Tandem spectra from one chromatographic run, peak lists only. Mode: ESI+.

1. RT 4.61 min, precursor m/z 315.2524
[107.0858,30] | [109.1013,100] | [113.0962,28] | [119.0856,17] | [121.1013,34] | [123.1168,30] | [125.0961,58] | [133.1010,25] | [135.1167,25] | [137.0960,22] | [137.1323,27] | [147.1167,24] | [149.1323,21] | [155.1063,23] | [161.1320,20] | [189.1118,20] | [243.2106,17] | [279.2313,59]

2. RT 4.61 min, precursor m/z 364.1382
[105.0337,50] | [149.0595,100] | [181.0492,37] | [197.1897,3] | [201.1484,2]

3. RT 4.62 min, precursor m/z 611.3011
[109.0647,1] | [125.0960,4] | [149.0959,1] | [189.1117,5] | [197.0785,14] | [209.1138,2] | [211.0937,28] | [213.1117,6] | [227.1273,11] | [249.1084,1] | [303.0504,6] | [367.2065,1] | [401.2150,2] | [423.1967,47] | [437.2137,28] | [451.2236,1] | [593.3188,1] | [611.2990,100]

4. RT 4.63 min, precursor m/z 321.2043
[107.0860,27] | [133.1009,20] | [137.0597,78] | [145.1009,17] | [159.1169,21] | [163.0751,49] | [163.1118,22] | [177.0909,25] | [179.1068,29] | [187.1119,18] | [191.1066,23] | [205.1220,68] | [207.1011,21] | [257.1895,24] | [275.1996,79] | [285.1837,18] | [303.1943,33] | [321.2033,100]

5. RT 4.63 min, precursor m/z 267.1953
[107.0857,42] | [109.1014,12] | [119.0856,8] | [121.1011,13] | [123.0804,13] | [123.1170,8] | [125.0961,100] | [133.1013,13] | [137.0959,8] | [139.1115,8] | [141.0909,56] | [147.1166,10] | [151.1115,10] | [153.0907,17] | [169.1223,12] | [209.1169,10] | [249.1480,9] | [249.1847,12]

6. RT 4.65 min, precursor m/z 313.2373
[105.0702,18] | [107.0858,34] | [109.1014,32] | [111.0807,21] | [119.0855,33] | [121.1013,35] | [123.1168,20] | [133.1015,24] | [135.1167,24] | [137.0959,17] | [147.1166,57] | [149.0597,33] | [151.1116,31] | [165.1273,35] | [259.2047,19] | [268.2628,22] | [277.2156,100] | [295.2258,66]

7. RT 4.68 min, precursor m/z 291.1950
[107.0858,10] | [109.0288,9] | [109.1013,8] | [119.0856,8] | [121.1013,14] | [123.0805,9] | [133.1010,7] | [135.0802,8] | [137.0961,7] | [147.1166,7] | [149.0961,7] | [151.1116,8] | [163.1115,7] | [165.0909,10] | [193.1223,15] | [245.1894,8] | [273.1845,12] | [291.1945,100]

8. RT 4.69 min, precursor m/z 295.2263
[105.0701,16] | [107.0858,29] | [109.1014,28] | [119.0855,16] | [121.1013,30] | [125.0961,24] | [133.1011,24] | [135.1166,22] | [137.0959,13] | [147.1168,21] | [149.1325,13] | [151.1116,36] | [161.1321,17] | [163.1115,14] | [165.1272,18] | [259.2050,15] | [277.2156,100] | [295.2260,56]

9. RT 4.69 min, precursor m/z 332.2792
[107.0858,18] | [109.1014,60] | [121.1014,23] | [123.1169,29] | [125.0962,21] | [133.1012,18] | [135.1167,27] | [137.1326,26] | [147.1168,18] | [149.1320,16] | [151.1482,13] | [155.1064,24] | [163.1477,13] | [173.1171,28] | [173.1325,17] | [243.2106,19] | [261.2204,27] | [279.2314,100]

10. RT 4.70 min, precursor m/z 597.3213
[107.0856,1] | [125.0961,5] | [171.1003,1] | [183.0991,8] | [189.1116,4] | [211.0938,20] | [227.1275,14] | [249.1093,3] | [353.2270,2] | [387.2358,4] | [409.2182,52] | [437.2134,21] | [579.3436,1] | [597.3222,100]

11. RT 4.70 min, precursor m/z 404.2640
[107.0857,19] | [109.1014,20] | [121.1012,11] | [125.0962,52] | [149.0595,10] | [153.0906,11] | [155.1066,11] | [171.1012,22] | [173.1171,13] | [189.1119,100] | [227.1274,32] | [229.1430,13] | [245.1370,12] | [277.2155,33] | [295.2261,23] | [363.1244,11] | [369.2263,67] | [387.2368,15]

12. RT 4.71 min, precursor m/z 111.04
[108.6274,100]

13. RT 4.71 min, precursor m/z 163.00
[105.0337,56] | [116.9663,27] | [139.9820,100]

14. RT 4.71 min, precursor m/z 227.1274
[107.0857,52] | [109.1014,97] | [121.1013,40] | [123.0805,26] | [125.0961,56] | [127.1117,22] | [133.1011,22] | [135.0803,36] | [135.1167,57] | [139.1117,17] | [141.0910,37] | [149.1323,25] | [151.1116,35] | [163.1115,36] | [189.1117,27] | [191.1795,21] | [209.1533,27] | [227.1269,100]

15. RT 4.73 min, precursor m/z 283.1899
[107.0857,55] | [109.1014,73] | [111.0808,14] | [113.0963,12] | [117.0701,14] | [121.1010,15] | [123.0806,10] | [125.0961,100] | [135.0803,36] | [135.1168,12] | [139.0752,14] | [153.0909,26] | [165.0905,13] | [167.1070,17] | [171.1016,30] | [189.1123,25] | [265.1425,11] | [265.1799,19]

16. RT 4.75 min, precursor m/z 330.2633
[105.0702,29] | [107.0858,47] | [109.1014,100] | [119.0856,45] | [121.1014,42] | [123.1169,27] | [125.0961,34] | [133.1011,32] | [135.1167,33] | [137.0959,25] | [139.1116,44] | [147.1166,35] | [149.1323,31] | [155.1065,67] | [161.1322,31] | [173.1173,46] | [193.1217,30] | [277.2157,57]

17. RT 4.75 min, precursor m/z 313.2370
[105.0700,12] | [107.0858,23] | [109.1013,35] | [111.0805,13] | [113.0963,17] | [119.0856,17] | [121.1012,26] | [123.1170,18] | [125.0962,32] | [133.1011,31] | [135.1168,15] | [139.1118,13] | [147.1165,21] | [151.1116,28] | [165.1271,38] | [259.2045,13] | [277.2157,91] | [295.2258,100]

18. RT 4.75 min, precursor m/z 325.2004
[107.0858,21] | [109.1014,100] | [119.0856,23] | [121.1012,15] | [123.0803,8] | [125.0961,39] | [133.1013,7] | [135.0804,7] | [135.1167,15] | [137.0960,39] | [145.1010,10] | [153.0911,10] | [155.1064,29] | [163.1114,14] | [189.1113,9] | [261.1849,6] | [289.1795,12] | [307.1902,6]

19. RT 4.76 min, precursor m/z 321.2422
[105.0701,15] | [107.0857,21] | [109.0649,20] | [109.1014,15] | [119.0856,14] | [121.1012,13] | [125.0962,25] | [135.1166,13] | [137.0595,13] | [165.1272,100] | [177.1269,17] | [205.1584,12] | [237.1481,31] | [245.0690,23] | [261.2208,76] | [263.0793,13] | [303.2310,61] | [321.2417,64]

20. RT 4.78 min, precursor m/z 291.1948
[107.0493,18] | [107.0856,20] | [109.1013,32] | [119.0858,19] | [137.0961,39] | [145.1009,26] | [151.1117,19] | [163.1113,33] | [165.0908,21] | [171.1165,18] | [179.1065,24] | [189.1275,25] | [193.1224,29] | [197.0116,21] | [207.1376,65] | [245.1894,57] | [273.1844,48] | [291.1946,100]

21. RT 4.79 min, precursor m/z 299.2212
[105.0339,4] | [105.0701,4] | [107.0857,5] | [109.1015,11] | [119.0856,5] | [121.1011,7] | [125.0964,6] | [131.0857,4] | [133.1010,5] | [137.0960,11] | [147.1167,6] | [149.0961,4] | [151.1117,27] | [155.1066,6] | [161.1326,4] | [165.1272,6] | [263.2002,79] | [281.2107,100]

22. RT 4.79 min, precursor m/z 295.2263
[105.0702,29] | [107.0858,52] | [109.1014,40] | [111.0805,34] | [119.0855,27] | [121.1013,37] | [125.0962,43] | [133.1011,46] | [135.1167,37] | [147.1167,35] | [149.1324,23] | [151.1116,35] | [161.1321,23] | [165.1270,25] | [179.1428,70] | [259.2049,19] | [277.2157,100] | [295.2261,58]

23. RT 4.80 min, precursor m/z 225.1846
[105.0338,22] | [105.0702,21] | [107.0859,30] | [109.1014,100] | [111.0807,20] | [119.0856,31] | [121.1014,19] | [123.0804,13] | [123.1168,51] | [127.1115,16] | [133.1012,37] | [137.0961,15] | [147.1163,20] | [149.0960,19] | [179.1794,19] | [189.1634,24] | [207.1377,25] | [207.1740,15]

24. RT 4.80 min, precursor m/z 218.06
[105.0338,100] | [106.0371,3] | [160.9902,2] | [179.0012,11] | [197.0119,50] | [215.0223,15]

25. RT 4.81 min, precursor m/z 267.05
[105.0338,11] | [105.0701,2] | [109.1013,3] | [119.0857,2] | [133.1011,2] | [151.1121,3] | [153.9924,3] | [164.9958,2] | [179.0012,20] | [197.0119,100] | [209.1168,3] | [214.9882,5] | [215.0222,35] | [267.0533,14]

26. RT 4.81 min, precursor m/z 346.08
[105.0338,100] | [106.0371,4] | [149.0596,55] | [150.0629,3] | [220.9921,12] | [246.0120,2] | [247.0077,29] | [261.0237,2] | [273.0236,18] | [291.0339,18]

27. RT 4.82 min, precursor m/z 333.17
[105.0337,13] | [106.0371,7] | [149.0596,100] | [150.0629,94]

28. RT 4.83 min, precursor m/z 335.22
[105.0337,100] | [106.0370,29] | [107.0390,2] | [149.0596,86] | [150.0629,42] | [151.0650,12] | [152.0675,5] | [179.0011,6] | [197.0118,28] | [198.0151,9] | [215.0223,10] | [216.0256,3] | [267.0534,13] | [268.0567,7] | [285.0640,3] | [327.0525,3] | [328.0563,3] | [335.2184,13]

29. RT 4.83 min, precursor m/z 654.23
[337.1040,55] | [338.1073,100] | [339.1100,98] | [340.1125,54]

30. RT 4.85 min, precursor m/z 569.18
[105.0337,100] | [105.0701,3] | [119.0855,5] | [125.0960,6] | [145.1012,4] | [149.0593,6] | [189.1117,4] | [191.1062,7] | [211.0335,8] | [227.1277,6] | [229.0447,49] | [273.0710,28]

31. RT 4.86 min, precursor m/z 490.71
[105.0337,80] | [149.0595,100] | [150.0626,2] | [179.0013,4] | [197.0117,9] | [215.0226,3] | [267.0535,14] | [273.0772,6] | [285.0635,4] | [327.0526,3] | [334.0955,62] | [345.0648,6] | [353.0655,2] | [371.0795,32] | [389.0898,5] | [475.1054,83] | [476.1095,6]

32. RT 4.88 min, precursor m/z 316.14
[105.0337,23] | [106.0371,14] | [149.0596,100] | [150.0629,99]

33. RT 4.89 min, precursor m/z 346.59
[105.0337,100] | [106.0370,8] | [116.9664,2] | [149.0595,85] | [150.0627,7] | [163.0750,9] | [220.9920,12] | [247.0078,27] | [248.0095,5] | [261.0226,2] | [273.0235,16] | [274.0258,4] | [291.0339,16] | [292.0361,4]

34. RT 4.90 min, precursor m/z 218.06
[105.0338,100] | [106.0370,3] | [160.9901,2] | [179.0013,18] | [197.0119,44] | [215.0224,13]

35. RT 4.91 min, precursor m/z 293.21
[107.0858,9] | [109.1013,9] | [119.0857,9] | [121.1010,8] | [123.0805,7] | [131.0855,6] | [133.1012,7] | [137.0961,7] | [145.1010,7] | [149.0958,11] | [151.1115,100] | [159.1168,9] | [163.1115,17] | [165.1269,6] | [177.1271,14] | [223.1324,15] | [275.1998,19] | [293.2102,87]

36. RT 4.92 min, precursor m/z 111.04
[105.8618,100]

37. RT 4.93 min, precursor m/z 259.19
[107.0857,20] | [109.1015,2] | [111.0809,2] | [117.0909,4] | [125.0961,100] | [135.0803,11] | [143.1066,14] | [153.0906,10] | [171.1013,22] | [189.0910,15] | [189.1118,58]

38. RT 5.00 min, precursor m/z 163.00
[105.0337,21] | [107.0858,3] | [116.9663,29] | [139.9820,100] | [145.0645,3]

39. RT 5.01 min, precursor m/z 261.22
[107.0857,45] | [109.1017,17] | [119.0856,17] | [121.1012,53] | [131.0855,20] | [133.1009,20] | [135.1167,44] | [145.1009,23] | [147.1166,21] | [149.0233,35] | [149.1324,34] | [159.1162,18] | [161.1319,22] | [163.1478,27] | [173.1325,20] | [187.1481,17] | [243.2102,61] | [261.2209,100]

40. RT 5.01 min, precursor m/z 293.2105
[107.0859,7] | [109.1013,6] | [119.0857,7] | [123.0805,6] | [125.0960,8] | [133.1012,6] | [135.0804,5] | [137.0959,6] | [145.1010,5] | [149.0596,12] | [149.0959,10] | [151.1115,31] | [163.1115,14] | [165.1270,9] | [177.1272,9] | [223.1322,8] | [275.2000,16] | [293.2103,100]

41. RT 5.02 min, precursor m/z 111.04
[101.9369,100]

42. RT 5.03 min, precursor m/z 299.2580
[107.0858,43] | [109.1014,100] | [111.1170,45] | [119.0857,33] | [121.1013,43] | [123.1169,77] | [133.1011,57] | [135.1167,26] | [137.1324,35] | [141.1272,86] | [147.1166,42] | [149.1322,23] | [155.1428,80] | [161.1323,36] | [163.1478,24] | [175.1479,28] | [245.2259,60] | [263.2363,24]

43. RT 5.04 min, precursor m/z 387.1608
[136.9214,10] | [154.9318,28] | [172.9425,72] | [190.9530,46] | [282.2784,5] | [305.1077,3] | [323.1189,29] | [341.1299,100] | [359.1401,11]

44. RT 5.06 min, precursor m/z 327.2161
[107.0857,18] | [109.1014,23] | [121.1013,11] | [123.1170,8] | [125.0961,18] | [133.1010,10] | [135.0803,8] | [147.1164,9] | [151.1113,8] | [165.0909,23] | [171.1014,8] | [193.1221,100] | [245.1899,12] | [245.2257,10] | [263.2009,9] | [263.2351,8] | [291.1951,28] | [291.2311,20]

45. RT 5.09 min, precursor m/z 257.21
[107.0857,73] | [109.1014,99] | [111.1168,44] | [119.0855,44] | [121.1011,40] | [123.1169,71] | [127.1121,33] | [133.1010,56] | [137.0960,23] | [137.1322,43] | [139.1115,25] | [147.1165,56] | [151.1115,23] | [161.1325,24] | [193.1942,36] | [203.1791,100] | [211.2051,43] | [257.2103,31]

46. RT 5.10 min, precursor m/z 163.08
[105.0337,35] | [107.0858,2] | [109.0650,2] | [116.9663,24] | [119.0492,83] | [139.9819,100] | [145.0647,2]

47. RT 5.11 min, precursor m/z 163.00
[105.0337,33] | [116.9663,21] | [119.0492,100] | [139.9820,82] | [145.0648,2]

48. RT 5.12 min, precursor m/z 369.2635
[105.0701,11] | [107.0857,23] | [109.1013,11] | [113.0963,7] | [119.0855,12] | [121.1012,31] | [133.1010,13] | [135.1167,39] | [147.1166,12] | [149.1322,14] | [151.1114,12] | [159.1166,6] | [161.1323,20] | [163.1114,6] | [175.1479,6] | [179.1427,100] | [277.2157,25] | [308.2941,6]

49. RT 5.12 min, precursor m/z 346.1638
[105.0336,8] | [119.0492,21] | [149.0595,74] | [163.0750,100]

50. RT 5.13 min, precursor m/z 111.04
[102.9565,100]

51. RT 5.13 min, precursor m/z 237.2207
[107.0857,43] | [109.0650,33] | [109.1014,57] | [111.0808,16] | [111.1170,17] | [121.1012,77] | [123.1168,36] | [125.0961,10] | [135.1167,75] | [137.1322,28] | [139.1117,8] | [149.1323,70] | [151.1476,9] | [163.1480,39] | [177.1632,18] | [184.0925,9] | [219.2102,100] | [237.2208,92]

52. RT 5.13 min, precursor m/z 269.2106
[107.0857,15] | [109.1014,32] | [119.0856,9] | [121.1013,15] | [123.1170,8] | [127.1117,20] | [133.1009,9] | [135.1166,18] | [137.0959,10] | [141.0908,100] | [149.1324,14] | [151.1116,11] | [153.1271,11] | [155.1062,17] | [159.1165,10] | [223.2053,6] | [233.1896,6] | [251.2005,21]

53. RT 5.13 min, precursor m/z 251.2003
[107.0858,36] | [109.1014,61] | [119.0857,15] | [121.1013,29] | [123.1165,11] | [127.1118,11] | [131.0855,11] | [133.1013,15] | [135.1169,29] | [137.0958,39] | [141.0908,100] | [147.1167,12] | [149.1324,12] | [151.1117,49] | [191.1794,13] | [195.1150,19] | [233.1895,16] | [251.2010,33]

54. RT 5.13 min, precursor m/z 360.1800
[105.0337,13] | [105.0701,3] | [149.0596,100] | [163.0753,8] | [177.0908,70] | [279.2328,3] | [307.2252,2]

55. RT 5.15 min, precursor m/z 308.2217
[107.0857,7] | [109.1014,3] | [125.0962,9] | [135.0803,3] | [138.1276,5] | [153.0909,4] | [164.1068,25] | [189.1118,3] | [192.1096,2] | [192.1380,100] | [210.1484,2] | [262.2152,7] | [272.2010,2] | [290.2108,41] | [308.2224,3]

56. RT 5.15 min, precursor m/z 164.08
[100.0247,1] | [105.0337,2] | [106.0370,5] | [110.0687,1] | [113.9639,4] | [116.9665,2] | [117.9662,3] | [119.0493,8] | [120.0526,35] | [139.9820,3] | [140.9819,12] | [164.0786,100]

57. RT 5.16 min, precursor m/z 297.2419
[107.0858,87] | [109.1014,96] | [121.1012,100] | [123.1167,55] | [131.0854,29] | [133.1011,26] | [135.0802,27] | [135.1167,73] | [137.1324,42] | [145.1010,25] | [147.1163,26] | [149.0961,49] | [149.1322,51] | [155.1427,81] | [233.2258,32] | [243.2104,42] | [261.2211,99] | [279.2318,85]

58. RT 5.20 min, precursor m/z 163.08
[105.0338,100] | [116.9663,3] | [119.0493,3] | [139.9820,20]

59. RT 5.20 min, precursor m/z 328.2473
[105.0701,21] | [107.0857,39] | [109.1015,61] | [119.0856,20] | [121.1013,21] | [123.1167,18] | [125.0961,35] | [133.1011,100] | [135.1170,13] | [137.0961,32] | [147.1168,14] | [149.0960,17] | [149.1323,13] | [151.1115,48] | [163.1112,20] | [247.2054,30] | [275.1997,73] | [293.2106,77]

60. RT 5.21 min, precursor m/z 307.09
[105.0337,36] | [107.0856,4] | [109.1014,4] | [121.1015,3] | [149.0591,5] | [151.1113,7] | [163.0751,100] | [163.1117,4] | [177.0909,3] | [179.1061,7] | [191.1063,3] | [195.1014,38] | [205.1222,3] | [243.1731,6] | [261.1853,7] | [271.1683,4] | [289.1794,10] | [307.0930,18]

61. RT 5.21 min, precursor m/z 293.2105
[107.0858,21] | [109.1013,22] | [119.0856,18] | [121.1013,18] | [123.0804,17] | [125.0962,30] | [133.1011,22] | [135.1168,16] | [137.0959,20] | [145.1010,16] | [149.0959,27] | [151.1116,38] | [163.1115,22] | [177.1274,22] | [179.1429,17] | [247.2050,28] | [275.2001,51] | [293.2105,100]

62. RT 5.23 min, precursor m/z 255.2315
[107.0859,53] | [109.1014,54] | [111.0806,27] | [111.1171,23] | [121.1013,86] | [123.1170,31] | [125.0962,32] | [135.1167,100] | [137.1322,19] | [139.1115,38] | [149.1322,80] | [153.1272,32] | [163.1478,45] | [167.1431,19] | [177.1634,15] | [181.1586,12] | [219.2106,71] | [237.2199,22]

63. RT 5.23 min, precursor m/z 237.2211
[107.0858,37] | [109.1015,49] | [111.0809,16] | [111.1170,12] | [113.0600,7] | [121.1013,62] | [123.1170,36] | [135.1167,74] | [137.1322,25] | [149.1325,54] | [151.1480,7] | [163.1480,31] | [177.1635,13] | [191.1790,10] | [219.1375,9] | [219.1751,7] | [219.2104,98] | [237.2209,100]

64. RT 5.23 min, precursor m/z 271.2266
[105.0701,25] | [107.0859,27] | [109.1013,46] | [111.1171,24] | [119.0856,42] | [121.1013,35] | [123.1169,33] | [133.1010,64] | [135.1167,45] | [137.0962,23] | [147.1167,41] | [149.1323,17] | [151.1113,19] | [161.1325,45] | [175.1479,17] | [193.1948,20] | [217.1948,100] | [235.2048,35]

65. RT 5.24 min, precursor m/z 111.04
[109.2145,100]

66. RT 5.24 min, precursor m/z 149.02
[105.0337,100] | [121.0285,4] | [149.0232,19]

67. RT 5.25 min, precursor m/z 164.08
[105.0337,48] | [106.0371,100] | [113.9640,8] | [116.9662,2] | [117.9662,2] | [139.9824,4] | [140.9818,12] | [164.0786,61]

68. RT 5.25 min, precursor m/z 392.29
[105.0337,6] | [149.0232,100] | [150.0265,52] | [163.0752,8] | [167.0339,6] | [168.0372,3]

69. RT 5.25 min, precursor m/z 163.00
[105.0337,100] | [116.9664,2] | [139.9819,16]

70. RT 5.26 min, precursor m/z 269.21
[107.0860,56] | [109.1013,56] | [121.1012,100] | [123.0802,9] | [123.1168,33] | [127.1115,25] | [135.0804,10] | [135.1167,72] | [139.1115,38] | [141.1273,10] | [149.1324,26] | [159.1165,11] | [205.1948,65] | [215.1789,19] | [223.2051,30] | [233.1902,22] | [251.2000,23] | [269.2088,39]

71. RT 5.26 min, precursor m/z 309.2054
[107.0857,33] | [109.1014,30] | [125.0961,21] | [135.0803,22] | [151.1116,19] | [153.0908,20] | [165.0907,100] | [165.1272,6] | [171.1014,26] | [175.1116,6] | [177.1270,16] | [179.1062,13] | [193.1219,38] | [205.1582,9] | [245.1895,46] | [263.2000,27] | [273.1841,12] | [291.1948,65]

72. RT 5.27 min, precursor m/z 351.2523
[105.0702,35] | [107.0858,49] | [109.1014,37] | [119.0854,27] | [121.1011,31] | [123.1171,16] | [125.0960,28] | [133.1012,47] | [135.1167,25] | [147.1164,36] | [149.1324,22] | [151.0755,21] | [151.1116,100] | [161.1322,37] | [165.1270,20] | [249.2203,16] | [277.2155,93] | [351.2506,17]

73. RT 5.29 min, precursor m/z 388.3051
[102.0553,46] | [105.0336,2] | [109.1012,7] | [114.0552,25] | [118.0500,28] | [130.0497,3] | [132.0654,13] | [265.2523,5] | [294.2775,7] | [312.2906,4] | [322.2716,10] | [323.2830,11] | [340.2838,43] | [353.2917,24] | [358.2944,10] | [365.1635,2] | [370.2941,20] | [388.3049,100]

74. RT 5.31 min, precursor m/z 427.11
[105.0337,91] | [109.1011,4] | [121.1012,4] | [160.9907,4] | [163.0750,65] | [179.0012,21] | [197.0118,100] | [215.0223,37] | [237.0430,13] | [255.0534,5] | [265.0384,5] | [295.0846,15] | [313.0948,5] | [341.0695,5] | [381.1014,7] | [399.1110,48] | [417.1212,5] | [427.1056,63]

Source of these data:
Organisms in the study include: Homo sapiens, Felis catus
Instrument: qExactive
Extract: 70% methanol swab extract
Method: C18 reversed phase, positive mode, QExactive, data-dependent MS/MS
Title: Fermentation Festival Samples GNPS
